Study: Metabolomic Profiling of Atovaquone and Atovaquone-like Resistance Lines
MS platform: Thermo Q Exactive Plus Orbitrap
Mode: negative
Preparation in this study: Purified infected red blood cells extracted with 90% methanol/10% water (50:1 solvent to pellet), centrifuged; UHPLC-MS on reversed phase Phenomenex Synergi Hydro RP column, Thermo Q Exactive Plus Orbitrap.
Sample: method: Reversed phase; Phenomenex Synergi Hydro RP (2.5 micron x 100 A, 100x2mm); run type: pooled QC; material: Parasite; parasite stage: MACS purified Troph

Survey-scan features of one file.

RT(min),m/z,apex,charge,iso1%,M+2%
13.48,308.978,5.3e5,1,6,-
13.48,333.111,3.2e5,1,17,33
13.48,214.036,2.8e5,-,-,-
13.48,628.057,2.3e5,1,21,-
13.48,186.114,2.2e5,-,-,-
13.48,302.533,1.4e5,-,-,-
13.48,343.140,1.1e5,-,-,-
13.48,928.062,1.0e5,-,-,-
13.48,176.909,8.8e4,-,-,-
13.49,175.025,2.1e5,-,-,-
13.49,162.893,1.8e5,-,-,-
13.49,125.061,1.3e5,-,-,-
13.49,302.045,9.9e4,-,-,-
13.49,194.997,9.8e4,-,-,-
13.50,620.019,1.6e5,1,15,-
13.50,380.016,1.4e5,-,-,-
13.51,156.895,1.1e5,-,-,-
13.51,619.996,9.8e4,-,-,-
13.51,187.025,8.8e4,-,-,-
13.52,630.274,2.7e5,1,31,-
13.52,259.057,2.1e5,-,-,-
13.52,397.995,1.5e5,-,-,-
13.52,241.012,1.3e5,-,-,-
13.52,367.019,1.2e5,-,-,-
13.52,484.063,1.1e5,-,-,-
13.53,129.092,5.2e5,1,7,-
13.53,764.051,3.1e5,1,23,-
13.53,198.992,3.0e5,-,-,-
13.53,203.056,3.0e5,-,-,-
13.53,198.077,1.6e5,-,-,-
13.53,160.893,1.2e5,-,-,-
13.53,268.916,1.2e5,-,-,-
13.53,159.894,1.0e5,-,-,-
13.53,432.055,9.8e4,-,-,-
13.53,204.904,9.4e4,-,-,-
13.53,164.889,9.3e4,-,-,-
13.54,289.068,4.6e5,1,11,-
13.54,250.973,3.1e5,-,-,-
13.54,188.093,1.1e5,-,-,-
13.54,638.066,8.5e4,-,-,-
13.55,173.009,5.7e5,1,7,-
13.55,320.052,5.6e5,1,13,-
13.55,454.231,3.6e5,1,22,-
13.55,416.060,2.3e5,1,14,-
13.55,597.147,1.8e5,1,22,-
13.55,545.139,1.2e5,-,-,-
13.57,169.087,1.8e5,-,-,-
13.58,228.051,5.2e5,1,10,-
13.58,345.987,1.5e5,-,-,-
13.58,268.044,1.3e5,-,-,-
13.58,197.043,1.2e5,-,-,-
13.58,493.131,9.3e4,-,-,-
13.59,588.075,5.5e5,1,18,-
13.59,204.124,1.2e5,-,-,-
13.59,205.072,9.2e4,-,-,-
13.60,224.129,1.0e5,-,-,-
13.61,219.562,3.7e5,-,-,-
13.62,136.077,3.3e5,1,11,-
13.62,418.006,1.1e5,-,-,-
13.62,424.977,1.1e5,-,-,-
13.62,376.100,9.0e4,-,-,-
13.63,566.123,9.8e4,-,-,-
13.64,165.019,2.4e5,-,-,-
13.64,337.104,1.8e5,-,-,-
13.64,333.094,9.8e4,-,-,-
13.65,414.045,3.1e5,1,11,-
13.66,500.963,5.1e5,1,10,-
13.66,396.037,4.7e5,1,9,-
13.66,202.109,4.3e5,1,9,-
13.66,317.099,3.2e5,1,13,-
13.66,266.900,2.6e5,1,13,-
13.66,266.958,2.6e5,-,-,-
13.66,120.994,1.5e5,-,-,-
13.66,840.037,1.5e5,1,27,-
13.66,334.958,1.3e5,-,-,-
13.66,761.054,9.4e4,-,-,-
13.67,402.046,6.4e5,1,10,-
13.67,436.956,4.2e5,-,-,-
13.67,282.953,3.0e5,-,-,-
13.67,539.985,2.3e5,-,-,-
13.67,415.067,1.9e5,-,-,-
13.67,401.051,1.2e5,-,-,-
13.67,162.931,8.6e4,-,-,-
13.69,196.885,6.1e5,-,-,-
13.69,292.895,2.3e5,-,-,-
13.69,348.185,2.2e5,1,18,-
13.69,176.926,2.0e5,-,-,-
13.69,195.927,1.8e5,-,-,-
13.69,142.963,1.5e5,-,-,-
13.70,178.963,6.5e5,-,-,-
13.70,140.967,4.3e5,-,-,-
13.70,259.839,3.3e5,-,-,-
13.70,314.877,3.0e5,-,-,-
13.70,254.949,2.9e5,-,-,-
13.70,273.073,2.3e5,-,-,-
13.70,336.859,1.1e5,-,-,-
13.70,145.014,1.1e5,-,-,-
13.70,332.190,1.1e5,-,-,-
13.70,218.905,1.1e5,-,-,-
13.70,479.040,1.1e5,-,-,-
